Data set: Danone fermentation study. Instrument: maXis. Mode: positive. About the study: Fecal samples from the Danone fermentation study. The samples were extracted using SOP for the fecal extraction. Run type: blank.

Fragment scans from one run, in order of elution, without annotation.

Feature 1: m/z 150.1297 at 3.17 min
{"masses": [150.1271, 105.0338, 135.1060, 134.0945, 108.9895, 77.0392, 106.0357, 116.9642],
 "heights": [100, 36, 27, 7, 5, 3, 3, 3]}

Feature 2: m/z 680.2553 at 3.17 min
{"masses": [365.1339, 337.1048, 366.1373, 338.1085, 367.1376, 165.0719, 609.5512, 338.0854, 339.0578, 164.0399, 198.9922, 243.1000, 435.8213, 444.1315, 607.9285, 413.7913, 619.0613, 301.0469, 678.2728, 307.8814, 443.7676, 530.7894, 373.0831, 618.9243, 548.9092, 676.8614, 339.1068, 637.0066, 298.8090, 363.0946, 526.8850, 569.4325, 637.9841, 662.0136, 403.8706],
 "heights": [100, 42, 16, 6, 4, 3, 3, 3, 3, 2, 2, 2, 2, 2, 2, 2, 2, 2, 2, 2, 2, 2, 2, 2, 2, 2, 2, 2, 1, 1, 1, 1, 1, 1, 1]}

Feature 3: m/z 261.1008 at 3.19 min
{"masses": [105.0338, 238.9493, 156.9990, 154.0204, 214.9622, 240.0721, 258.9535, 172.9876],
 "heights": [100, 77, 64, 58, 47, 41, 41, 40]}

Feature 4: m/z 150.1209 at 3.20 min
{"masses": [105.0334, 135.1053, 134.0972, 122.0938, 117.0040, 104.9807],
 "heights": [100, 65, 27, 19, 15, 11]}

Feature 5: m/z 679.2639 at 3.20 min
{"masses": [365.1350, 337.1054, 366.1406, 338.1139, 339.1154, 330.6603, 405.0254, 365.0540, 556.2934, 363.0798, 399.0780, 338.0628, 407.0551, 163.0750, 608.6639, 255.0681, 401.0912, 460.8417, 486.0779, 243.1036, 434.8545, 576.8956, 590.1300, 369.2761, 129.1002, 402.9684, 236.9675, 530.2322, 558.8284, 604.7760, 82.0237, 257.9510, 296.2621, 331.1119, 242.9296, 260.9753],
 "heights": [100, 53, 13, 11, 6, 4, 3, 3, 3, 3, 3, 3, 3, 3, 3, 3, 3, 2, 2, 2, 2, 2, 2, 2, 2, 2, 2, 2, 2, 2, 2, 2, 2, 2, 2, 2]}

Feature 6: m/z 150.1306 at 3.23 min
{"masses": [150.1276, 105.0341, 131.9971, 135.1054, 120.0750, 122.0241, 89.0803, 123.9669],
 "heights": [100, 18, 6, 5, 3, 3, 2, 2]}

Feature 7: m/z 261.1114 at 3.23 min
{"masses": [245.9756, 245.0719, 250.9409, 233.0386, 111.0813, 156.0923, 236.0959, 221.0436, 145.9945, 147.1164],
 "heights": [100, 84, 81, 77, 74, 68, 65, 58, 55, 55]}

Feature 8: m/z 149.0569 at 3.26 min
{"masses": [149.0595, 105.0331, 122.0163, 134.0939, 87.0433, 98.9986],
 "heights": [100, 20, 2, 1, 1, 1]}

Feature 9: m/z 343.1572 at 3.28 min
{"masses": [163.0742, 105.0288, 164.0762, 285.0260, 304.8720, 318.8844, 139.0757, 283.0839, 178.9037, 163.1052, 279.0743, 250.9910, 312.9295, 229.0828, 279.9208, 95.0483, 279.2331, 130.9430, 291.1104],
 "heights": [100, 16, 11, 6, 4, 4, 4, 3, 3, 3, 3, 3, 3, 3, 3, 3, 3, 2, 2]}

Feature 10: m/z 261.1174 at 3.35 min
{"masses": [105.0345, 179.9947, 239.0856, 142.9535, 203.1441, 216.9697, 238.9313, 159.0591, 259.1117, 184.0098],
 "heights": [100, 100, 100, 93, 93, 90, 76, 72, 69, 62]}

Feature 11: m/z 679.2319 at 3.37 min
{"masses": [365.1382, 337.1054, 366.1392, 338.1104, 620.4839, 593.0060, 468.9846, 368.1474, 516.9401, 554.4814, 255.8569, 422.9447, 333.1768, 366.9638, 105.0380, 303.0255, 256.8921, 584.2648, 655.9250, 306.8526, 475.5698, 308.9911, 340.2262, 365.0773, 485.1374, 603.8289, 337.0559, 363.7829, 494.7834, 572.9466, 622.9546, 255.9806, 556.9851, 598.5596, 619.7334, 339.2053],
 "heights": [100, 67, 21, 10, 4, 4, 3, 3, 3, 3, 3, 3, 3, 2, 2, 2, 2, 2, 2, 2, 2, 2, 2, 2, 2, 2, 2, 2, 2, 2, 2, 2, 2, 2, 2, 1]}

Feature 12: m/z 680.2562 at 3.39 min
{"masses": [365.1374, 337.1059, 366.1408, 338.1123, 367.1440, 255.1004, 467.6985, 339.1088, 637.3668, 278.9958, 390.0932, 201.0060, 243.1009, 365.0594, 451.0220, 637.2542, 225.0692, 583.7915, 546.9269, 132.0015, 316.8580, 387.0256, 540.8032, 197.0133, 371.0763, 559.8689, 579.6591, 179.1008, 474.0233, 262.1008, 499.8483, 405.0977, 653.1033],
 "heights": [100, 47, 21, 12, 10, 3, 3, 3, 3, 2, 2, 2, 2, 2, 2, 2, 2, 2, 2, 2, 2, 2, 2, 2, 2, 2, 2, 2, 2, 2, 2, 1, 1]}
